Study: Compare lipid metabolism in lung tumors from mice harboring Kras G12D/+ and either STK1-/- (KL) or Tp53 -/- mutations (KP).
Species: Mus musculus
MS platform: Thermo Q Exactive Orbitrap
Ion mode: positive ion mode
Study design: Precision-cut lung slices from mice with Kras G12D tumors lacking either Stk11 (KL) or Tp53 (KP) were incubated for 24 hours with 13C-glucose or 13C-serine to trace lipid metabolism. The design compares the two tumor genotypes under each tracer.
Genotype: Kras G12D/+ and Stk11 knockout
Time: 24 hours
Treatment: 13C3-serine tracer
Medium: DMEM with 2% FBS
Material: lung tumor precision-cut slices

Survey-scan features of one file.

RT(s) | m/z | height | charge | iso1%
700 | 1446.088 | 4.2e6 | 1 | 87
700 | 901.804 | 3.4e6 | 1 | 42
700 | 704.522 | 3.3e6 | - | -
700 | 932.621 | 2.8e6 | 1 | 59
700 | 880.585 | 2.6e6 | 1 | 49
700 | 736.584 | 2.1e6 | 1 | 76
700 | 928.814 | 1.9e6 | - | -
700 | 818.569 | 1.8e6 | 1 | 54
700 | 1422.087 | 1.7e6 | 1 | 67
700 | 823.747 | 1.2e6 | - | -
700 | 523.471 | 1.1e6 | - | -
700 | 1563.119 | 1.8e6 | - | -
700 | 575.503 | 1.1e6 | - | -
700 | 672.495 | 1.1e6 | - | -
701 | 716.558 | 8.1e6 | 1 | 38
701 | 525.537 | 7.0e6 | 1 | 26
701 | 764.522 | 5.0e6 | - | -
701 | 543.547 | 3.7e6 | 1 | 28
701 | 793.570 | 3.2e6 | - | -
701 | 1428.041 | 2.3e6 | 1 | 114
701 | 1470.051 | 2.1e6 | - | -
701 | 1496.100 | 1.9e6 | - | -
701 | 920.769 | 1.5e6 | - | -
701 | 1435.121 | 6.3e6 | 1 | 96
701 | 1516.121 | 5.8e6 | 1 | 51
701 | 1476.096 | 4.2e6 | 1 | 73
701 | 1509.108 | 3.0e6 | 1 | 99
701 | 1525.112 | 1.7e6 | - | -
701 | 723.516 | 1.4e6 | - | -
701 | 657.235 | 1.4e6 | - | -
702 | 1472.104 | 4.7e6 | 1 | 97
702 | 518.493 | 2.4e6 | 1 | 44
702 | 1396.035 | 2.4e6 | 1 | 59
702 | 1448.102 | 2.3e6 | 1 | 76
702 | 1472.063 | 1.7e6 | - | -
702 | 536.503 | 2.0e6 | - | -
702 | 742.270 | 1.9e6 | - | -
703 | 751.526 | 7.1e5 | - | -
703 | 1522.106 | 3.9e6 | - | -
704 | 724.004 | 1.1e6 | - | -
704 | 1475.587 | 9.5e5 | - | -
705 | 1523.109 | 3.3e6 | - | -
705 | 698.512 | 2.6e6 | - | -
706 | 1431.059 | 1.3e6 | - | -
706 | 549.487 | 2.0e6 | - | -
706 | 856.583 | 1.6e6 | - | -
706 | 746.511 | 1.1e6 | - | -
707 | 742.276 | 2.1e6 | - | -
707 | 723.019 | 2.1e6 | - | -
707 | 1524.109 | 1.7e6 | - | -
707 | 719.541 | 1.6e6 | - | -
707 | 894.754 | 6.9e6 | 1 | 71
707 | 770.568 | 2.3e6 | 1 | 66
707 | 790.574 | 1.8e6 | - | -
708 | 900.800 | 5.7e6 | 1 | 81
708 | 704.558 | 3.7e6 | 1 | 36
708 | 1498.119 | 2.5e6 | 1 | 81
708 | 717.590 | 7.2e6 | 1 | 40
708 | 903.810 | 4.8e6 | 1 | 68
708 | 927.811 | 2.9e6 | 1 | 66
708 | 920.770 | 2.3e6 | - | -
708 | 822.599 | 1.6e6 | - | -
708 | 843.584 | 1.6e6 | - | -
708 | 743.576 | 1.6e6 | - | -
708 | 1562.113 | 1.5e6 | 1 | 138
709 | 828.550 | 7.5e6 | 1 | 45
709 | 1511.153 | 2.9e6 | 1 | 86
709 | 813.545 | 9.8e5 | - | -
710 | 1496.066 | 7.4e6 | 1 | 76
710 | 794.570 | 4.2e6 | 1 | 44
710 | 871.757 | 1.3e6 | - | -
710 | 678.505 | 1.2e6 | - | -
710 | 764.557 | 6.9e6 | 1 | 64
710 | 841.577 | 9.7e5 | - | -
711 | 1472.065 | 2.6e6 | - | -
711 | 1426.083 | 1.8e6 | 1 | 121
711 | 1488.099 | 7.8e6 | 1 | 98
711 | 1570.081 | 4.5e6 | 1 | 117
712 | 1484.068 | 2.6e6 | 1 | 76
712 | 1496.108 | 2.2e6 | 1 | 94
712 | 767.531 | 4.6e6 | - | -
712 | 1422.089 | 2.3e6 | 1 | 89
713 | 804.551 | 4.5e6 | 1 | 52
713 | 866.626 | 1.8e6 | - | -
713 | 623.503 | 1.5e6 | - | -
713 | 1411.092 | 2.0e6 | - | -
714 | 768.816 | 1.1e6 | - | -
714 | 1480.074 | 2.3e6 | 1 | 129
714 | 1454.059 | 1.7e6 | - | -
714 | 1531.090 | 9.1e5 | - | -
715 | 1505.078 | 1.5e6 | - | -
715 | 768.580 | 1.4e6 | - | -
715 | 1436.066 | 1.4e6 | - | -
715 | 824.579 | 1.3e6 | - | -
716 | 762.580 | 6.2e6 | 1 | 13
716 | 1504.034 | 3.7e6 | - | -
716 | 1430.058 | 1.3e6 | 1 | 103
716 | 1463.030 | 1.3e6 | - | -
716 | 1383.099 | 1.8e6 | - | -
716 | 778.573 | 1.5e6 | - | -
716 | 1446.050 | 1.2e6 | - | -
716 | 711.514 | 1.2e6 | - | -
717 | 1472.065 | 4.7e6 | 1 | 74
717 | 575.503 | 3.8e6 | 1 | 53
717 | 1432.075 | 3.5e6 | 1 | 84
717 | 773.529 | 2.4e6 | - | -
717 | 772.528 | 2.4e6 | - | -
717 | 1412.103 | 2.0e6 | 1 | 88
717 | 575.487 | 7.8e5 | - | -
717 | 1480.036 | 7.9e6 | 1 | 80
717 | 754.574 | 5.1e6 | 1 | 52
717 | 800.579 | 3.1e6 | 1 | 57
717 | 1408.072 | 2.9e6 | 1 | 93
717 | 1505.039 | 2.9e6 | 1 | 76
717 | 1398.089 | 1.9e6 | 1 | 81
717 | 1406.059 | 1.5e6 | - | -
717 | 1382.095 | 1.2e6 | - | -
717 | 1506.088 | 1.0e6 | 1 | 84
717 | 1640.157 | 9.7e5 | - | -
718 | 1424.104 | 7.0e6 | 1 | 87
718 | 792.589 | 5.9e6 | - | -
718 | 1384.109 | 5.6e6 | 1 | 67
718 | 599.503 | 4.6e6 | 1 | 54
718 | 1432.034 | 3.2e6 | 1 | 91
718 | 1448.066 | 2.9e6 | 1 | 114
718 | 710.512 | 2.2e6 | - | -
718 | 762.504 | 2.0e6 | 1 | 57
718 | 1573.101 | 1.9e6 | - | -
718 | 882.601 | 1.8e6 | 1 | 56
718 | 818.625 | 1.1e6 | - | -
718 | 1548.094 | 7.8e6 | 1 | 77
718 | 730.574 | 1.7e6 | - | -
718 | 794.571 | 1.1e6 | - | -
718 | 599.477 | 9.6e5 | - | -
718 | 781.620 | 7.4e5 | - | -
719 | 1525.097 | 6.5e6 | - | -
719 | 742.573 | 5.8e6 | - | -
719 | 1616.160 | 5.7e6 | 1 | 89
719 | 1438.121 | 3.4e6 | 1 | 99
719 | 698.511 | 3.2e6 | 1 | 46
719 | 738.505 | 2.4e6 | 1 | 43
719 | 1462.081 | 2.2e6 | 1 | 74
719 | 714.540 | 1.6e6 | - | -
719 | 843.584 | 1.4e6 | - | -
719 | 1530.052 | 1.2e6 | 1 | 115
719 | 1534.163 | 1.1e6 | - | -
719 | 605.550 | 9.9e5 | - | -
719 | 744.580 | 8.6e5 | - | -
719 | 792.564 | 7.8e5 | - | -
719 | 1528.129 | 6.5e6 | 1 | 108
719 | 718.564 | 6.2e6 | - | -
719 | 769.592 | 1.6e6 | - | -
719 | 1453.099 | 1.1e6 | - | -
719 | 1598.114 | 9.6e5 | - | -
719 | 886.821 | 9.5e5 | - | -
719 | 1436.105 | 8.7e5 | 1 | 128
720 | 1486.083 | 2.6e6 | 1 | 102
720 | 750.597 | 1.7e6 | - | -
720 | 908.769 | 1.4e6 | - | -
720 | 1484.147 | 1.2e6 | - | -
720 | 856.775 | 1.1e6 | - | -
721 | 1574.110 | 3.7e6 | 1 | 69
721 | 650.512 | 3.4e6 | 1 | 54
721 | 830.567 | 3.1e6 | 1 | 46
721 | 840.574 | 2.6e6 | 1 | 55
721 | 743.577 | 2.5e6 | - | -
721 | 897.773 | 2.5e6 | - | -
721 | 1408.112 | 2.1e6 | 1 | 95
721 | 895.757 | 1.8e6 | - | -
721 | 907.794 | 1.7e6 | - | -
721 | 846.753 | 1.6e6 | - | -
721 | 1546.162 | 1.3e6 | - | -
721 | 836.543 | 1.1e6 | 1 | 76
721 | 678.506 | 1.1e6 | - | -
721 | 821.741 | 7.4e6 | - | -
721 | 1554.146 | 6.0e6 | 1 | 88
721 | 1507.053 | 2.9e6 | 1 | 65
721 | 812.542 | 2.4e6 | - | -
721 | 625.519 | 2.3e6 | - | -
721 | 1483.049 | 1.9e6 | - | -
721 | 750.543 | 1.2e6 | - | -
721 | 700.528 | 1.2e6 | - | -
721 | 953.826 | 1.1e6 | - | -
721 | 840.555 | 7.6e5 | - | -
721 | 1435.089 | 7.0e5 | - | -
722 | 709.554 | 7.3e6 | 1 | 41
722 | 1550.107 | 7.0e6 | 1 | 62
722 | 1498.125 | 4.5e6 | 1 | 115
722 | 858.600 | 4.4e6 | 1 | 79
722 | 924.801 | 4.1e6 | 1 | 90
722 | 754.536 | 2.4e6 | 1 | 60
722 | 1432.114 | 2.3e6 | 1 | 82
722 | 1513.103 | 2.3e6 | - | -
722 | 720.608 | 2.3e6 | - | -
722 | 867.817 | 2.1e6 | 1 | 47
722 | 522.597 | 2.1e6 | 1 | 46
722 | 712.528 | 1.6e6 | 1 | 46
722 | 738.540 | 1.4e6 | - | -
722 | 950.816 | 1.4e6 | - | -
722 | 994.785 | 1.2e6 | - | -
722 | 549.487 | 8.8e5 | - | -
722 | 815.553 | 8.2e5 | - | -
722 | 974.816 | 8.1e5 | - | -
722 | 762.527 | 7.8e5 | - | -
722 | 575.477 | 7.2e5 | - | -
722 | 1462.122 | 4.8e6 | 1 | 83
722 | 896.770 | 4.6e6 | - | -
722 | 920.770 | 3.5e6 | 1 | 70
722 | 927.811 | 2.5e6 | 1 | 57
722 | 970.785 | 2.2e6 | 1 | 65
722 | 788.519 | 1.5e6 | 1 | 46
722 | 1532.065 | 1.4e6 | 1 | 116
722 | 868.642 | 1.2e6 | - | -
722 | 774.543 | 1.2e6 | - | -
722 | 728.521 | 8.8e5 | - | -
723 | 906.790 | 2.8e6 | - | -
723 | 1456.075 | 1.9e6 | 1 | 102
723 | 898.777 | 9.8e5 | - | -
723 | 1441.049 | 8.8e5 | - | -
723 | 626.522 | 8.7e5 | - | -
723 | 847.757 | 8.5e5 | - | -
723 | 1503.155 | 8.4e6 | 1 | 45
723 | 1434.126 | 6.4e6 | 1 | 71
723 | 714.618 | 6.1e6 | 1 | 52
723 | 704.522 | 4.4e6 | 1 | 56
723 | 1478.145 | 3.1e6 | - | -
723 | 740.555 | 2.9e6 | 1 | 50
723 | 1459.093 | 2.8e6 | 1 | 55
723 | 1522.122 | 1.7e6 | 1 | 119
723 | 601.519 | 1.1e6 | - | -
723 | 1599.154 | 1.1e6 | - | -
723 | 812.616 | 9.6e5 | - | -
723 | 1486.164 | 7.9e5 | - | -
723 | 533.493 | 7.3e5 | - | -
724 | 1508.141 | 3.9e6 | 1 | 82
724 | 1574.154 | 3.2e6 | 1 | 92
724 | 768.590 | 3.0e6 | - | -
724 | 1548.140 | 2.0e6 | 1 | 113
724 | 780.589 | 1.6e6 | 1 | 59
724 | 1392.079 | 1.4e6 | 1 | 99
724 | 1573.140 | 1.3e6 | - | -
724 | 1536.136 | 1.1e6 | - | -
724 | 995.789 | 7.6e5 | - | -
724 | 1440.099 | 4.8e6 | 1 | 94
724 | 807.636 | 1.2e6 | - | -
724 | 657.235 | 8.6e5 | - | -
725 | 1476.095 | 6.5e6 | 1 | 98
725 | 1465.170 | 5.2e6 | 1 | 87
725 | 1426.119 | 4.5e6 | 1 | 66
725 | 706.574 | 1.8e6 | - | -
725 | 1450.082 | 1.3e6 | 1 | 136
726 | 724.998 | 2.1e6 | - | -
727 | 1411.088 | 2.2e6 | - | -
728 | 744.330 | 1.8e6 | - | -
729 | 1497.050 | 2.1e6 | - | -
730 | 676.528 | 2.8e6 | 1 | 55
730 | 1532.149 | 1.4e6 | - | -
730 | 1558.156 | 1.4e6 | 1 | 113
730 | 530.478 | 1.0e6 | - | -
730 | 1426.083 | 4.2e6 | 1 | 91
730 | 1507.148 | 2.8e6 | - | -
730 | 1438.121 | 2.0e6 | 1 | 89
731 | 794.625 | 3.5e6 | - | -
731 | 1496.050 | 2.5e6 | - | -
731 | 754.537 | 2.5e6 | - | -
731 | 1534.157 | 2.1e6 | 1 | 78
731 | 551.502 | 1.1e6 | - | -
732 | 704.558 | 5.4e6 | 1 | 43
732 | 1498.060 | 2.1e6 | 1 | 89
732 | 816.588 | 2.6e6 | - | -
732 | 1440.136 | 2.3e6 | 1 | 98
732 | 1416.042 | 1.9e6 | - | -
732 | 1507.091 | 1.7e6 | - | -
732 | 584.512 | 1.5e6 | - | -
733 | 1536.171 | 6.0e6 | 1 | 93
733 | 1435.093 | 4.6e6 | 1 | 50
733 | 669.334 | 4.4e6 | 1 | 32
733 | 758.624 | 2.8e6 | - | -
733 | 746.508 | 2.4e6 | - | -
733 | 1561.174 | 1.9e6 | - | -
733 | 1492.123 | 7.4e6 | 1 | 81
733 | 702.533 | 4.0e6 | - | -
733 | 1550.151 | 1.9e6 | - | -
733 | 1577.169 | 1.1e6 | - | -
733 | 1514.180 | 1.1e6 | - | -
734 | 1424.046 | 4.7e6 | 1 | 67
734 | 583.508 | 3.3e6 | - | -
734 | 747.599 | 1.9e6 | - | -
734 | 554.571 | 1.9e6 | - | -
734 | 1506.089 | 1.5e6 | - | -
734 | 1434.089 | 4.7e6 | - | -
734 | 730.538 | 2.0e6 | - | -
735 | 757.622 | 4.5e6 | - | -
735 | 1466.155 | 2.2e6 | 1 | 91
735 | 1512.172 | 2.1e6 | 1 | 100
735 | 1567.149 | 1.4e6 | - | -
735 | 747.512 | 1.2e6 | - | -
735 | 1451.064 | 6.8e6 | 1 | 49
735 | 1534.118 | 3.3e6 | 1 | 96
735 | 553.568 | 2.6e6 | - | -
735 | 1578.183 | 2.5e6 | 1 | 142
735 | 571.578 | 2.1e6 | 1 | 58
735 | 1551.154 | 1.8e6 | - | -
735 | 1576.166 | 7.2e5 | - | -
736 | 819.609 | 6.6e6 | - | -
736 | 770.868 | 1.1e6 | - | -
736 | 1464.128 | 1.7e6 | - | -
736 | 1532.103 | 8.7e5 | - | -
737 | 1442.057 | 3.6e6 | 1 | 105
737 | 1418.056 | 1.9e6 | 1 | 62
737 | 1428.073 | 1.5e6 | - | -
737 | 1476.076 | 5.0e6 | 1 | 77
737 | 1452.105 | 4.4e6 | - | -
737 | 585.524 | 2.5e6 | - | -
737 | 1454.108 | 1.8e6 | 1 | 56
737 | 822.600 | 1.6e6 | - | -
737 | 1437.107 | 1.1e6 | - | -
737 | 765.598 | 8.7e5 | - | -
738 | 1500.078 | 2.5e6 | 1 | 63
738 | 1436.066 | 1.6e6 | 1 | 66
738 | 609.523 | 1.4e6 | - | -
738 | 675.515 | 7.1e5 | - | -
738 | 556.493 | 6.4e6 | 1 | 36
738 | 577.519 | 4.2e6 | 1 | 37
738 | 1463.119 | 4.0e6 | - | -
738 | 741.525 | 1.9e6 | - | -
738 | 730.574 | 1.9e6 | - | -
738 | 1466.057 | 1.0e6 | - | -
738 | 1516.170 | 9.9e5 | - | -
739 | 1482.146 | 6.2e6 | 1 | 81
739 | 820.738 | 4.7e6 | - | -
739 | 1453.107 | 4.5e6 | - | -
739 | 1468.074 | 2.9e6 | 1 | 97
739 | 1472.101 | 1.8e6 | - | -
739 | 586.527 | 1.2e6 | - | -
739 | 522.524 | 1.2e6 | - | -
739 | 698.594 | 7.3e5 | - | -
739 | 1474.117 | 1.4e6 | 1 | 90
739 | 972.791 | 1.1e6 | - | -
740 | 1513.135 | 4.1e6 | 1 | 57
740 | 524.531 | 1.3e6 | - | -
740 | 523.527 | 8.7e5 | - | -
740 | 815.665 | 7.9e5 | - | -
740 | 797.588 | 7.8e5 | - | -
740 | 1560.136 | 3.1e6 | - | -
740 | 688.527 | 1.9e6 | 1 | 36
740 | 1584.136 | 1.8e6 | 1 | 75
740 | 812.543 | 1.1e6 | - | -
740 | 1498.118 | 1.1e6 | 1 | 123
740 | 717.526 | 9.7e5 | - | -
740 | 1671.205 | 8.7e5 | - | -
741 | 740.522 | 4.7e6 | - | -
741 | 994.785 | 2.9e6 | 1 | 77
741 | 1628.200 | 1.8e6 | 1 | 104
741 | 580.493 | 1.3e6 | - | -
741 | 870.657 | 1.2e6 | - | -
741 | 894.754 | 1.2e6 | - | -
741 | 1542.188 | 1.0e6 | - | -
741 | 1552.127 | 5.1e6 | 1 | 117
741 | 907.793 | 3.5e6 | 1 | 36
741 | 1586.151 | 2.3e6 | 1 | 84
741 | 1558.120 | 1.8e6 | 1 | 102
741 | 800.558 | 1.6e6 | - | -
741 | 1593.165 | 1.6e6 | - | -
741 | 828.610 | 1.5e6 | - | -
741 | 680.525 | 1.5e6 | - | -
741 | 1563.206 | 1.4e6 | 1 | 93
741 | 611.539 | 1.3e6 | - | -
741 | 1602.184 | 1.3e6 | 1 | 109
741 | 780.553 | 1.2e6 | - | -
741 | 1511.083 | 1.2e6 | 1 | 89
741 | 765.524 | 1.0e6 | - | -
741 | 731.578 | 9.6e5 | - | -
741 | 924.801 | 9.4e5 | - | -
741 | 788.674 | 9.0e5 | - | -
742 | 745.621 | 5.4e6 | 1 | 39
742 | 1668.195 | 3.0e6 | 1 | 101
742 | 971.788 | 2.8e6 | - | -
742 | 821.741 | 2.4e6 | 1 | 35
742 | 1542.087 | 2.2e6 | 1 | 98
742 | 1516.074 | 2.1e6 | 1 | 99
742 | 1580.194 | 1.8e6 | 1 | 116
742 | 708.545 | 1.6e6 | - | -
742 | 1566.147 | 1.4e6 | - | -
742 | 721.558 | 1.4e6 | - | -
742 | 1537.191 | 1.4e6 | - | -
743 | 1626.145 | 3.0e6 | 1 | 85
743 | 798.599 | 2.7e6 | 1 | 55
743 | 802.625 | 2.1e6 | - | -
743 | 1584.096 | 1.9e6 | 1 | 148
743 | 778.564 | 1.9e6 | - | -
743 | 1605.204 | 1.5e6 | 1 | 53
743 | 806.641 | 8.9e5 | - | -
743 | 1644.193 | 7.3e6 | 1 | 87
743 | 1526.112 | 4.8e6 | 1 | 97
743 | 651.534 | 2.7e6 | 1 | 57
743 | 1561.141 | 2.4e6 | 1 | 91
743 | 782.606 | 2.1e6 | - | -
743 | 856.582 | 1.9e6 | 1 | 65
743 | 814.534 | 1.9e6 | - | -
